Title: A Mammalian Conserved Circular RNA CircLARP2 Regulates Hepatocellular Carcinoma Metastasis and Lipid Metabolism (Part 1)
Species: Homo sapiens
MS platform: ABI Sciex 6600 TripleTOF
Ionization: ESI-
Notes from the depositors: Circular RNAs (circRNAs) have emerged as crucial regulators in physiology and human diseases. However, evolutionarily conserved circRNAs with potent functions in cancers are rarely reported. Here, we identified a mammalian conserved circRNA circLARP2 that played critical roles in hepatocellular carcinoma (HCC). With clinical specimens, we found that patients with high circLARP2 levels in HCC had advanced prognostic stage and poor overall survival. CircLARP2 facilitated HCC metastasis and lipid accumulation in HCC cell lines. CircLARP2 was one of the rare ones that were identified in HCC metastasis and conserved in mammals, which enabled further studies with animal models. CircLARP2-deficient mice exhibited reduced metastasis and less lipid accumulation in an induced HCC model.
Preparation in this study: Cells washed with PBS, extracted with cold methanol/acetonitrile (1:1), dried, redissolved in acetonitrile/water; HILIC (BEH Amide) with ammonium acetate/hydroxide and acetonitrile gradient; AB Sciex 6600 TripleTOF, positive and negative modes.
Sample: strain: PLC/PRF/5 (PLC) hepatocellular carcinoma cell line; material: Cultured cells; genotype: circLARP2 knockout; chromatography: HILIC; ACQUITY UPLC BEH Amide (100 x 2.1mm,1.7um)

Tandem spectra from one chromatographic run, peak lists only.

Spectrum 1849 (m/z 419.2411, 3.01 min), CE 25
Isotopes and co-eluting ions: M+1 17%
# Ion m/z	int
419.241	100
162.999	70
174.956	41
304.915	16
119.009	15
333.003	13
331.110	12
89.024	11
169.864	8
188.007	8

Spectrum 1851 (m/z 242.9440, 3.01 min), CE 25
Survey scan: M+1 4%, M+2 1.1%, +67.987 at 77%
# Ion m/z	int
174.956	100
146.961	27

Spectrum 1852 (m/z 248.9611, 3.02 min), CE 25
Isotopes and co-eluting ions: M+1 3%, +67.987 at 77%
# Ion m/z	int
112.985	100
180.912	13
180.923	10

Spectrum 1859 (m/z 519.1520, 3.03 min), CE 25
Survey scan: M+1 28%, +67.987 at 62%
# Ion m/z	int
383.177	100
174.956	82
304.916	13
314.908	13
194.938	8
301.910	7
382.880	6
250.962	6
112.985	6
138.181	5

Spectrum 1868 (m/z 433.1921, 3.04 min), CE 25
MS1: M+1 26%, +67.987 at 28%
# Ion m/z	int
433.193	100
415.324	8
160.976	6
296.889	5
387.186	5
215.927	5
229.041	4
85.979	3
269.291	3
87.096	2

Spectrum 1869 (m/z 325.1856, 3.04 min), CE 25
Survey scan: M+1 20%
# Ion m/z	int
325.185	100
189.008	17
174.955	10
144.943	5
146.960	5
188.949	4
108.923	4
215.133	3
178.947	3
222.150	3

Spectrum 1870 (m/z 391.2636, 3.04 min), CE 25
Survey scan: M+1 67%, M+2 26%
# Ion m/z	int
254.922	100
174.955	93
213.846	55
347.147	43
266.760	25
322.851	22
186.930	21
109.880	20
86.878	17

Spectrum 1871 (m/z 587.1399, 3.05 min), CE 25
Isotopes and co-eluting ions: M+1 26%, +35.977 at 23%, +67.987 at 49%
# Ion m/z	int
174.956	100
383.177	91
304.915	45
519.240	17
466.271	11
217.974	10
432.421	9
177.896	9
350.264	9
275.010	8

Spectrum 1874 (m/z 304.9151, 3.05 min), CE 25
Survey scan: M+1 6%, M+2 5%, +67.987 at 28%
# Ion m/z	int
174.956	100
146.961	16

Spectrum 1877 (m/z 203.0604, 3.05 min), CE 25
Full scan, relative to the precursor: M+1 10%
# Ion m/z	int
161.013	100
203.060	23
118.966	10
114.938	8
156.999	6

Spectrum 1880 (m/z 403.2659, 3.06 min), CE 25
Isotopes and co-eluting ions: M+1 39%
# Ion m/z	int
403.266	100
198.923	9
214.040	9
174.957	7
154.933	6
214.062	6
301.943	4
112.986	3

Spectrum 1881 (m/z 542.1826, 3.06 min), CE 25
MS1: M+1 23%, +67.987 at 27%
# Ion m/z	int
190.965	100
474.197	96
492.349	49
401.167	43
301.905	40
357.177	32
406.870	30
278.873	29
237.241	28
305.327	25

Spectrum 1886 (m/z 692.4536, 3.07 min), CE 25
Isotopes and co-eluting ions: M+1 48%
# Ion m/z	int
201.113	100
283.266	67
125.097	49
692.455	26
284.932	9
137.916	6
114.053	6
214.988	5
170.105	5

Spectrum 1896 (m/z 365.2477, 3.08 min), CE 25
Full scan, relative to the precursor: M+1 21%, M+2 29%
# Ion m/z	int
321.292	100
214.009	57
160.976	51
174.956	48
301.906	44
146.887	23
249.052	21
230.796	20

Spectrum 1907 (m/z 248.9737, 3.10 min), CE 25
# Ion m/z	int
112.985	100
248.974	88
180.912	15
180.923	9

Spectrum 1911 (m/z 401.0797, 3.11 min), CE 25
# Ion m/z	int
112.985	100
331.112	95
357.089	67
313.101	47
180.973	32
264.939	29
174.955	25
264.878	24
248.904	20
271.327	17

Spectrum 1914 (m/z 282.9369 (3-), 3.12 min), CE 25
# Ion m/z	int
146.961	100
214.948	22
301.904	11
152.979	11
511.620	11
131.070	10
84.955	10
309.149	10
278.879	10
314.514	10

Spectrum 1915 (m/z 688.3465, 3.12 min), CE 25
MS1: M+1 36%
# Ion m/z	int
112.985	100
281.249	83
199.134	29
348.907	20
446.148	20
418.334	18
502.506	17
330.121	16
188.796	16

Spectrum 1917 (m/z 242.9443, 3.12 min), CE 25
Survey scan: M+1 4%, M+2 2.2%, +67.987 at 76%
# Ion m/z	int
174.956	100
146.961	26

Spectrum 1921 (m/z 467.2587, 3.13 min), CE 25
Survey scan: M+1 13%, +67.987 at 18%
# Ion m/z	int
365.282	100
262.938	58
399.271	53
421.248	35
321.293	30
353.284	18
218.026	15
174.955	15
209.855	14
437.522	14

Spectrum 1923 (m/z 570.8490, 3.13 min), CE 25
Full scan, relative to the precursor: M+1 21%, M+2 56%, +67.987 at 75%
# Ion m/z	int
304.916	100
174.956	34
434.873	26
435.289	18
215.041	14
255.906	9
336.128	8
151.144	8

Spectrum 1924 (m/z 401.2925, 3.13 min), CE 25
# Ion m/z	int
331.109	100
357.090	68
112.985	60
313.101	47
213.041	17
241.878	14
321.292	14
134.820	14
174.956	14
264.945	13

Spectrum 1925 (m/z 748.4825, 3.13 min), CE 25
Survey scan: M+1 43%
# Ion m/z	int
281.249	100
199.134	68
688.457	45
408.875	30
476.860	22
112.985	22
301.910	19
432.843	16

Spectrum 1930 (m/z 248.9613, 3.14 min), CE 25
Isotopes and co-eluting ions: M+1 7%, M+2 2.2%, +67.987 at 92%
# Ion m/z	int
112.985	100
180.912	15
180.923	10

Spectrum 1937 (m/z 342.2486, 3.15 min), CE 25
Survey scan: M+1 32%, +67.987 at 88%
# Ion m/z	int
206.916	100
294.213	38
152.936	35
148.093	30

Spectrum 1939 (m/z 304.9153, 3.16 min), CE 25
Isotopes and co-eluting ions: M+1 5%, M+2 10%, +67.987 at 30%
# Ion m/z	int
174.956	100
146.961	18

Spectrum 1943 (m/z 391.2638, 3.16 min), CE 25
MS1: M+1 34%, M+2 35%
# Ion m/z	int
254.920	100
174.956	51
215.997	37
388.955	29
316.657	27
86.092	23

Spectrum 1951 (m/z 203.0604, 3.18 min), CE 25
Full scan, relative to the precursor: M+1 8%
# Ion m/z	int
161.013	100
203.061	25
114.938	9
118.966	8
156.998	7
158.997	4

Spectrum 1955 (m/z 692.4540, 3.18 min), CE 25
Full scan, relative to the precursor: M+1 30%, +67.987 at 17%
# Ion m/z	int
201.114	100
283.265	80
125.097	47
692.453	25
284.934	20
678.724	17
112.985	17
460.749	15
101.116	11

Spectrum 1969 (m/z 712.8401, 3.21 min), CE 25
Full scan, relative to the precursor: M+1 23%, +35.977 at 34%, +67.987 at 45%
# Ion m/z	int
304.915	100
372.906	16
112.985	15
215.943	12
235.164	10
174.957	10
118.120	10
79.089	8

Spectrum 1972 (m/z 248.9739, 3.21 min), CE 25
# Ion m/z	int
112.985	100
248.974	97
180.912	17
180.923	9

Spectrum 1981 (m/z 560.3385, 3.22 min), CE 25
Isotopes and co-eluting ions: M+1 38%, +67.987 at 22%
# Ion m/z	int
335.297	100
288.938	14
278.915	7
560.342	7
242.046	7
167.900	6
484.295	5
102.943	5

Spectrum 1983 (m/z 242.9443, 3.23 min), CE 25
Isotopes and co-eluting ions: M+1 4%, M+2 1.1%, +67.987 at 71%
# Ion m/z	int
174.956	100
146.961	27

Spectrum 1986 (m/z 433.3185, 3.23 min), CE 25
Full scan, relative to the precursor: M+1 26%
# Ion m/z	int
174.956	100
220.471	70
141.958	69
257.558	66
312.929	65
198.727	65

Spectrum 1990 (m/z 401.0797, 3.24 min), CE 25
# Ion m/z	int
331.111	100
112.985	88
357.091	57
313.100	42
264.936	27
180.973	26
174.956	26
248.906	20
78.008	19
227.852	16

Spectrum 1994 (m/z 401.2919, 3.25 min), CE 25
# Ion m/z	int
331.110	100
112.985	68
357.090	61
313.100	36
129.976	24
264.939	22
264.874	19
110.126	13

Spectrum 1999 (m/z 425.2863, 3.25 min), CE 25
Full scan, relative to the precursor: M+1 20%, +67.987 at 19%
# Ion m/z	int
174.956	100
391.297	99
288.938	77
347.307	75
158.979	38
112.985	22
410.054	19

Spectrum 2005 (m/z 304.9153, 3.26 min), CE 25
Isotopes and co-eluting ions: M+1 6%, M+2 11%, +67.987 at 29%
# Ion m/z	int
174.956	100
146.961	16

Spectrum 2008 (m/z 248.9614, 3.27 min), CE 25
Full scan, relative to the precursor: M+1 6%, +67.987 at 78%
# Ion m/z	int
112.985	100
180.912	14
180.923	9

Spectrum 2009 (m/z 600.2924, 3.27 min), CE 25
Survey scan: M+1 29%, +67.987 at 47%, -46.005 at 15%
# Ion m/z	int
464.315	100
335.298	10
301.905	7
452.868	7
510.010	6
105.033	6
184.205	6

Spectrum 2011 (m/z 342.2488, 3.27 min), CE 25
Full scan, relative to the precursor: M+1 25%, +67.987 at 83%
# Ion m/z	int
206.916	100
301.944	74
312.877	70
212.190	62

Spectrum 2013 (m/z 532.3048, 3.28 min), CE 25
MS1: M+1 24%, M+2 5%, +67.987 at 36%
# Ion m/z	int
464.317	100
335.297	26
196.038	16

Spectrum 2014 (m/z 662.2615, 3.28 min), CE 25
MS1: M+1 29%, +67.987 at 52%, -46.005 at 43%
# Ion m/z	int
548.270	100
594.279	34
174.956	24
223.965	15
603.035	11
275.814	10

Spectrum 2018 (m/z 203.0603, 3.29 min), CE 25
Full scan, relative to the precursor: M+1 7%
# Ion m/z	int
161.013	100
203.060	22
118.966	9
114.938	8
156.999	5

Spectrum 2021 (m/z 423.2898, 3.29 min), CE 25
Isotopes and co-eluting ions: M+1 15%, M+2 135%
# Ion m/z	int
215.881	100
218.983	89
142.883	74
325.890	58

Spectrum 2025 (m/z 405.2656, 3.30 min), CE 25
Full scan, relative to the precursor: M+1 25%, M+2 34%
# Ion m/z	int
405.267	100
200.967	18
156.930	9

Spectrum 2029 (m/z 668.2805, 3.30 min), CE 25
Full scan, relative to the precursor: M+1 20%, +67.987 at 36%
# Ion m/z	int
464.316	100
532.299	19
112.985	16
174.957	10
464.384	9
549.463	7
214.961	7
270.899	7
76.013	6
329.989	6

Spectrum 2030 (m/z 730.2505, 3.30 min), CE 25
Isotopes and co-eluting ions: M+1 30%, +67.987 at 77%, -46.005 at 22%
# Ion m/z	int
548.271	100
214.149	72
616.261	41
190.003	30
174.956	29
594.278	26
141.040	23
301.905	22
112.986	22
635.524	21

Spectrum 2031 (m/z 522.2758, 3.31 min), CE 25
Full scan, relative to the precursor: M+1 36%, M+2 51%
# Ion m/z	int
464.316	100
522.273	20
297.282	19
112.985	17
214.765	16
196.038	11
174.956	11
214.808	9
191.893	7
135.043	6

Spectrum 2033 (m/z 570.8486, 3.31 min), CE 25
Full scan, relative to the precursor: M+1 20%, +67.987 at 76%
# Ion m/z	int
304.914	100
174.956	45
213.999	41
434.873	35
77.069	14
334.799	13
370.333	12
89.073	11

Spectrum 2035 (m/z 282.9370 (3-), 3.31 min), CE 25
# Ion m/z	int
146.961	100
214.114	34
214.948	33
366.499	16
310.559	16
173.920	15
569.442	15
311.194	14
264.886	14
170.106	13

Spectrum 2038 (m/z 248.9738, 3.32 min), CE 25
# Ion m/z	int
248.974	100
112.985	86
180.912	12
180.923	9

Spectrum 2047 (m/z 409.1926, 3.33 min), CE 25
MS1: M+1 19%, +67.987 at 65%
# Ion m/z	int
409.193	100
278.915	33
217.975	14
381.195	12
283.719	9
236.176	8

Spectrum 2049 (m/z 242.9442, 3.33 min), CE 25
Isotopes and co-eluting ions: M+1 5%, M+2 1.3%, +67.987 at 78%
# Ion m/z	int
174.956	100
146.961	27

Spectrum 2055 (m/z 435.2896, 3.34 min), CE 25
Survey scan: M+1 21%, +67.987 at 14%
# Ion m/z	int
435.290	100
174.955	38
167.011	33
304.914	20
214.923	14
267.272	14
110.985	8
78.958	8
396.948	8
180.171	6

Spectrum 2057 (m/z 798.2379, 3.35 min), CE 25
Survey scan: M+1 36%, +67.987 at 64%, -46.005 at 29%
# Ion m/z	int
174.955	100
301.948	91
594.277	81
616.258	68
160.080	59
796.258	58
454.509	57
607.299	56
122.997	53
391.175	53

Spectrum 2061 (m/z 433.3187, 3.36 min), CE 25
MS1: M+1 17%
# Ion m/z	int
174.956	100
272.000	80
149.052	80
234.224	76

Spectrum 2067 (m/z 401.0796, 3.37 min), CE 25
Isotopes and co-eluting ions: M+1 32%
# Ion m/z	int
331.111	100
112.985	97
357.089	88
313.099	58
248.910	31
264.940	23
180.975	23
264.875	18

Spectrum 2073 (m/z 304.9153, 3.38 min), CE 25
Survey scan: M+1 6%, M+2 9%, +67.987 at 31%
# Ion m/z	int
174.956	100
146.961	16

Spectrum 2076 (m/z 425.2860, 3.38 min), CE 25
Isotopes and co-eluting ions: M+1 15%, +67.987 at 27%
# Ion m/z	int
174.956	100
288.936	78
391.299	72
347.309	34
307.783	19
208.936	18
112.985	18
315.728	17
186.828	16
197.843	16
